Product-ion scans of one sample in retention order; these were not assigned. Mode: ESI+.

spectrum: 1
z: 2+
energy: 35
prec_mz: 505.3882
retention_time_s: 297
mz: [107.6686, 114.9844, 116.7861, 118.8228, 120.8139, 123.1713, 124.0797, 133.0852, 150.2104, 150.6406, 157.7139, 173.4602, 177.1113, 180.0459, 182.7250, 184.5687, 221.1378, 221.6397, 232.2198, 265.1622, 353.2163, 353.9105, 362.2198, 376.0055, 489.8218, 503.3040, 865.7104]
ab: [8, 8, 10, 9, 8, 9, 10, 100, 10, 11, 11, 53, 32, 11, 11, 11, 24, 15, 13, 13, 14, 14, 23, 12, 14, 18, 15]

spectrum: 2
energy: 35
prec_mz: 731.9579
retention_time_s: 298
mz: [83.9313, 87.0441, 89.0599, 133.0863, 151.9210, 177.1125, 663.0562]
ab: [10, 24, 100, 63, 12, 35, 12]

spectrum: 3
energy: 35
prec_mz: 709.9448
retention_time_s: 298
mz: [87.0442, 89.0598, 109.1200, 112.9075, 133.0863, 169.1142, 177.1121, 283.7048, 301.1279, 408.4553, 419.9800, 435.8797, 440.2084, 457.0067, 496.2706, 536.0823, 664.4597]
ab: [34, 100, 11, 11, 62, 11, 16, 13, 13, 11, 12, 12, 16, 11, 21, 12, 31]

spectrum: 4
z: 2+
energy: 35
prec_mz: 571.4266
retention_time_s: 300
mz: [107.6228, 108.6130, 128.7510, 133.0853, 142.9101, 165.7445, 171.3263, 173.4547, 173.4638, 177.1113, 188.9722, 191.1365, 199.0982, 221.1378, 233.7298, 240.6634, 320.5553, 349.7301, 473.9375, 824.7726, 967.7142]
ab: [8, 10, 9, 47, 10, 13, 11, 21, 100, 29, 12, 11, 11, 18, 13, 11, 15, 14, 15, 18, 16]

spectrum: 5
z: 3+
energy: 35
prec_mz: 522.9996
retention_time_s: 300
mz: [133.0853, 135.9243, 169.0110, 173.4581, 173.4675, 173.4926, 175.8963, 177.1111, 207.8298, 221.1378, 226.2256, 245.7550, 250.9514, 251.0581, 252.4674, 260.1269, 322.5790, 325.3478, 373.2166, 526.9456]
ab: [52, 6, 8, 100, 21, 8, 9, 14, 8, 19, 10, 8, 8, 9, 9, 9, 10, 9, 12, 9]

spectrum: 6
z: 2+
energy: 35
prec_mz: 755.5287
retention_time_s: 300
mz: [131.5017, 133.0854, 135.6333, 147.3424, 147.3507, 147.3598, 147.3687, 147.3773, 154.4429, 166.3335, 166.9672, 172.4425, 173.4566, 173.4639, 177.1114, 210.6025, 221.1377, 266.4767, 268.6905, 295.1201, 393.4060, 450.5886, 553.2062, 562.9808]
ab: [21, 100, 23, 30, 49, 67, 41, 48, 28, 25, 28, 26, 52, 44, 40, 30, 47, 31, 32, 32, 32, 31, 32, 34]

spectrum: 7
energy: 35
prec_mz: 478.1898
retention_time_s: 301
mz: [89.0592, 127.9078, 129.0007, 145.1486, 175.1473, 193.0581, 221.9724, 241.9812, 280.1256, 337.1471, 361.1471, 478.1891]
ab: [3, 2, 2, 2, 2, 2, 2, 2, 7, 3, 8, 100]

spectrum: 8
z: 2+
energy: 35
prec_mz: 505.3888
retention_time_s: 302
mz: [105.7763, 107.5710, 109.2419, 110.9046, 122.2879, 124.0803, 133.0239, 133.0853, 136.9476, 145.0723, 173.4628, 177.1112, 184.6515, 199.1246, 221.1376, 232.7646, 301.0379, 362.2216, 547.3340, 817.3054]
ab: [7, 8, 9, 10, 9, 9, 10, 89, 10, 10, 100, 48, 13, 14, 24, 12, 13, 31, 16, 16]

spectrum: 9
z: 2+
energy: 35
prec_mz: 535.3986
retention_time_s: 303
mz: [103.3914, 104.2034, 104.6147, 107.4205, 114.4651, 116.0721, 122.5045, 125.5268, 133.0851, 154.9958, 173.4561, 173.4657, 218.8665, 220.2987, 267.1734, 329.5468, 363.7890, 381.7990, 425.3693, 471.7936, 772.5069, 782.3325, 820.9286, 935.0424, 940.3978]
ab: [13, 13, 13, 14, 15, 14, 15, 20, 63, 16, 100, 93, 18, 18, 22, 25, 34, 22, 24, 66, 23, 25, 25, 24, 26]

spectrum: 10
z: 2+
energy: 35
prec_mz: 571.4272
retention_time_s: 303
mz: [107.4711, 108.9030, 109.1072, 114.3405, 116.0642, 116.1235, 117.0901, 124.1598, 127.6854, 133.0852, 134.0885, 173.4551, 173.4644, 177.1112, 178.1151, 188.8878, 221.1370, 223.0890, 298.3631, 416.3437, 514.2269, 563.4181, 595.4301, 1079.2808]
ab: [12, 9, 9, 11, 13, 10, 13, 13, 12, 100, 15, 33, 96, 61, 15, 18, 31, 15, 16, 18, 46, 26, 19, 16]

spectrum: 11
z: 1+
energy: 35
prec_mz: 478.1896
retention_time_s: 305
mz: [89.0594, 95.0900, 96.0233, 130.0249, 144.1505, 193.0573, 194.1567, 209.1240, 216.2680, 245.7389, 280.1255, 334.6698, 337.1465, 361.1469, 478.1893]
ab: [2, 1, 1, 1, 1, 2, 1, 1, 1, 1, 7, 1, 2, 5, 100]

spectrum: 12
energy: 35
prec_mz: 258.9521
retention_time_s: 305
mz: [56.3128, 57.1639, 81.7852, 137.2235, 147.3368, 147.3466, 147.3557, 147.3665, 147.3757, 147.3858, 159.0271, 173.4594, 258.9518]
ab: [45, 41, 49, 57, 58, 79, 88, 97, 68, 54, 92, 100, 97]

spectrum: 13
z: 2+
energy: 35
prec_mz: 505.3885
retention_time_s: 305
mz: [102.0668, 103.0384, 106.2058, 121.4423, 126.6427, 133.0852, 134.4345, 137.6138, 146.0674, 155.6620, 173.4561, 173.4653, 177.1114, 221.1372, 311.2060, 362.2209, 594.5074, 636.3905, 711.1093]
ab: [8, 14, 9, 11, 10, 100, 11, 12, 12, 11, 35, 39, 65, 29, 16, 57, 15, 17, 16]

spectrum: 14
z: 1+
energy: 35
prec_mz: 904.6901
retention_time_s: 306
mz: [104.9636, 111.9323, 112.9122, 126.9609, 139.0852, 217.7905, 335.7067, 454.0208, 516.3179, 516.5699, 825.4879]
ab: [50, 52, 63, 61, 64, 85, 83, 89, 100, 90, 95]

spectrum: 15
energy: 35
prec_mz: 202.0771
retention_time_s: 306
mz: [58.0303, 114.9844, 172.1275, 192.8030, 202.0769]
ab: [3, 3, 3, 3, 100]

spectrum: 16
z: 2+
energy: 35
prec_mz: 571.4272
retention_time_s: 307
mz: [108.6117, 113.8473, 117.0904, 122.4188, 128.7631, 133.0852, 133.3391, 173.4573, 177.1113, 180.7428, 205.1930, 221.1374, 228.4221, 247.5135, 279.2353, 300.7004, 330.5183, 653.4128, 696.4338, 747.0789]
ab: [11, 10, 21, 9, 11, 100, 10, 12, 41, 13, 14, 21, 14, 18, 14, 16, 14, 18, 16, 17]

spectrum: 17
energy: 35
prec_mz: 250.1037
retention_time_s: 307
mz: [114.0656]
ab: [100]

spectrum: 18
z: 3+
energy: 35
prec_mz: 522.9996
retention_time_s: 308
mz: [133.0852, 135.5446, 143.0354, 147.3353, 147.3423, 147.3533, 147.3617, 147.3716, 147.3812, 147.3891, 173.4582, 175.0611, 177.1110, 184.3372, 239.5892, 272.3046, 769.3903, 1083.9027, 1328.8096]
ab: [100, 18, 21, 22, 33, 38, 54, 33, 19, 26, 54, 24, 35, 26, 23, 36, 34, 29, 27]

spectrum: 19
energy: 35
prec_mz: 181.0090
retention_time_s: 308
mz: [74.0145, 86.0626, 86.0856, 121.0755, 163.0864, 164.1397, 181.0091]
ab: [35, 38, 41, 50, 42, 39, 100]

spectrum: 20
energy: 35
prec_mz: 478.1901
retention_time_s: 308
mz: [77.9902, 89.0593, 317.1896, 478.1898]
ab: [6, 11, 8, 100]

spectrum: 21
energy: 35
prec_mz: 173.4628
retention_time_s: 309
mz: [50.7119, 51.4257, 56.4906, 62.4519, 70.8704, 87.5380, 108.6170, 109.5915, 113.4155, 115.7582, 173.4621]
ab: [10, 9, 9, 9, 12, 9, 9, 9, 9, 10, 100]

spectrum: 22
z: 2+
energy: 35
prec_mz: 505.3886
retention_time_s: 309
mz: [102.0669, 103.0384, 103.1707, 104.9615, 105.5659, 108.1337, 115.5844, 117.0906, 125.8939, 133.0853, 134.0888, 134.8393, 140.3619, 147.4582, 173.4561, 173.4659, 177.1114, 184.5647, 199.1241, 200.2461, 221.1372, 341.3413, 362.2228, 378.7403, 447.7105, 547.3300, 905.4828]
ab: [14, 45, 11, 10, 10, 11, 12, 12, 13, 100, 14, 15, 17, 17, 85, 80, 42, 14, 29, 16, 31, 26, 34, 21, 17, 21, 18]

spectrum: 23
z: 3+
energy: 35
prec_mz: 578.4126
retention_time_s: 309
mz: [147.3332, 147.3421, 147.3510, 147.3601, 147.3692, 147.3780, 171.1121, 173.4620, 177.1114, 204.8351, 217.8031, 264.8015, 289.6082, 332.5110, 398.2453, 412.9804, 469.1179, 854.8442, 966.1365, 1732.5862]
ab: [65, 66, 80, 100, 62, 79, 40, 100, 77, 51, 49, 54, 51, 50, 56, 54, 61, 58, 72, 62]

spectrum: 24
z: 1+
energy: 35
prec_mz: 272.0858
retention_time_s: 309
mz: [67.0984, 70.0648, 76.0402, 89.1202, 90.0133, 136.0475, 159.0271]
ab: [9, 10, 9, 9, 9, 100, 61]

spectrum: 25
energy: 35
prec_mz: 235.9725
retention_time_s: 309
mz: [59.8752, 68.2135, 70.4837, 73.3584, 75.3711, 94.7518, 115.0347, 173.4578, 199.8547, 208.0954, 229.4229]
ab: [72, 64, 70, 73, 78, 78, 70, 100, 70, 65, 73]

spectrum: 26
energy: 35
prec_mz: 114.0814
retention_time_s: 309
mz: [72.0440, 86.0708, 104.0812]
ab: [43, 100, 11]

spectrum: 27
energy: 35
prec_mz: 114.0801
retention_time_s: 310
mz: [72.0440, 86.0708, 104.0812]
ab: [48, 100, 7]

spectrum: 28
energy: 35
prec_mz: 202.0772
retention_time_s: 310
mz: [65.7477, 66.4155, 66.8245, 75.5005, 111.3427, 111.7329, 123.3356, 140.3698, 147.3427, 147.3527, 147.3625, 147.3726, 147.3817, 149.5627, 158.1579, 164.8594, 173.4580, 173.4651, 202.0769]
ab: [3, 3, 4, 4, 4, 3, 4, 3, 4, 5, 7, 4, 5, 3, 4, 4, 7, 4, 100]

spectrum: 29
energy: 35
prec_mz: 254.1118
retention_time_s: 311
mz: [70.0648, 84.9717, 88.1030, 169.2150, 208.1115, 209.1191, 227.8120, 240.2530]
ab: [66, 13, 14, 12, 100, 14, 12, 15]

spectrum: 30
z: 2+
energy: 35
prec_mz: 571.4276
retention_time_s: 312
mz: [107.2589, 108.0387, 108.7871, 111.9940, 116.2365, 121.7432, 133.0852, 150.3144, 154.8747, 163.5039, 173.4627, 177.1119, 220.4742, 356.6553, 386.3683, 401.4275, 428.7614, 495.0023, 619.5738]
ab: [10, 12, 9, 10, 13, 14, 100, 13, 13, 16, 35, 32, 16, 22, 18, 20, 28, 16, 17]

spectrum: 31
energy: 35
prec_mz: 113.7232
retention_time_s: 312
mz: [72.0439, 79.9305, 82.0167, 86.0708]
ab: [29, 9, 10, 100]

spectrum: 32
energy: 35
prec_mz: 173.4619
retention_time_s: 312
mz: [55.2935, 57.6330, 59.0601, 67.5790, 74.4605, 74.8014, 78.8138, 98.2761, 121.0867, 150.3373, 173.4580]
ab: [21, 22, 38, 22, 22, 23, 22, 24, 26, 22, 100]

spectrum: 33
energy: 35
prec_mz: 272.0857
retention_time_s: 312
mz: [57.0680, 70.0647, 71.0680, 81.0324, 85.9936, 115.0863, 136.0474, 159.0269, 159.1922, 188.0590, 208.2344, 236.1036]
ab: [34, 97, 58, 37, 34, 48, 93, 100, 35, 34, 35, 33]

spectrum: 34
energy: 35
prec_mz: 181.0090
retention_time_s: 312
mz: [55.4827, 64.2001, 65.1337, 68.0044, 68.5657, 72.1173, 90.6183, 110.8331, 122.3263, 153.6465, 173.4598, 181.0093]
ab: [36, 32, 48, 32, 39, 34, 35, 39, 44, 31, 100, 35]

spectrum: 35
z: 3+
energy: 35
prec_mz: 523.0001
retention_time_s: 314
mz: [133.0852, 134.9732, 143.1910, 143.8545, 147.3380, 147.3472, 147.3568, 147.3655, 147.3751, 147.3842, 149.1973, 149.6312, 173.4569, 173.4642, 177.1114, 204.3407, 204.9577, 207.6809, 221.1375, 243.1504, 336.9130, 357.1385, 373.7813, 476.8038, 641.0822, 969.8788]
ab: [100, 20, 19, 18, 20, 45, 42, 37, 39, 24, 21, 21, 36, 36, 54, 23, 24, 25, 59, 28, 28, 28, 24, 31, 27, 27]

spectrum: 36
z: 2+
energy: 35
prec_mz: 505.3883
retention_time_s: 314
mz: [101.2683, 103.0384, 104.0508, 108.2769, 110.8059, 113.8272, 122.2511, 126.3722, 133.0852, 135.0000, 155.0985, 160.8672, 173.4567, 173.4654, 177.1114, 186.3841, 199.1248, 217.4722, 221.1380, 283.0617, 362.2201, 386.8899, 458.4416, 567.5556, 591.3539, 598.8500, 606.0500, 635.3824, 865.3293, 965.4674]
ab: [8, 32, 8, 8, 11, 11, 10, 10, 100, 10, 14, 13, 24, 31, 56, 12, 16, 13, 30, 14, 24, 15, 17, 15, 18, 15, 17, 21, 15, 17]

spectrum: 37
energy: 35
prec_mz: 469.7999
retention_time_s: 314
mz: [74.0367, 87.0436, 89.0592, 105.0693, 106.0572, 132.9114, 133.0850, 178.0450, 397.2989, 404.3338]
ab: [28, 37, 100, 31, 26, 28, 36, 28, 26, 25]

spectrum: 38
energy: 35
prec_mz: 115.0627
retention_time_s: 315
mz: [70.0647, 72.0441, 86.0708, 86.0835, 87.0741, 97.9979, 115.0627]
ab: [29, 13, 11, 10, 26, 9, 100]

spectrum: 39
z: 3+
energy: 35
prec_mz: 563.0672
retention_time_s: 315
mz: [138.8143, 147.3306, 147.3403, 147.3480, 147.3561, 147.3660, 147.3738, 147.3822, 153.9657, 173.4603, 177.1113, 191.2980, 221.1372, 221.6393, 226.7207, 282.1543, 285.3719, 451.1180, 480.8301, 547.3319, 669.6412, 1177.1375, 1486.5614, 1546.4108]
ab: [16, 18, 20, 38, 36, 34, 32, 17, 17, 45, 39, 28, 28, 23, 21, 19, 21, 21, 21, 100, 22, 22, 24, 26]

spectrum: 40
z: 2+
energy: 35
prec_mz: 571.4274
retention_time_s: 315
mz: [107.6536, 119.5074, 122.3361, 130.0968, 133.0852, 134.0881, 147.9429, 161.4858, 168.0070, 173.4644, 177.1111, 205.0123, 221.1383, 221.6393, 263.8300, 274.6435, 398.9854, 428.7636, 461.9528, 487.2801, 501.2121, 553.2853, 636.3818, 694.5679]
ab: [11, 15, 13, 14, 100, 17, 14, 15, 17, 41, 42, 18, 23, 28, 18, 17, 19, 26, 21, 20, 22, 22, 23, 20]

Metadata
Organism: Homo sapiens
Mass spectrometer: Obitrap ID-X Tribrid
Study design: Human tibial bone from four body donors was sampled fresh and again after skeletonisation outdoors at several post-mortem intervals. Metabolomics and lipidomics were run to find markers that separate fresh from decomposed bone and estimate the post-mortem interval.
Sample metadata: clinical group: deceased body donor; material: tibial bone; method: HILIC, positive ESI, metabolomics; time: 2-10 days (fresh, pre-placement); decomposition stage: Fresh
Study: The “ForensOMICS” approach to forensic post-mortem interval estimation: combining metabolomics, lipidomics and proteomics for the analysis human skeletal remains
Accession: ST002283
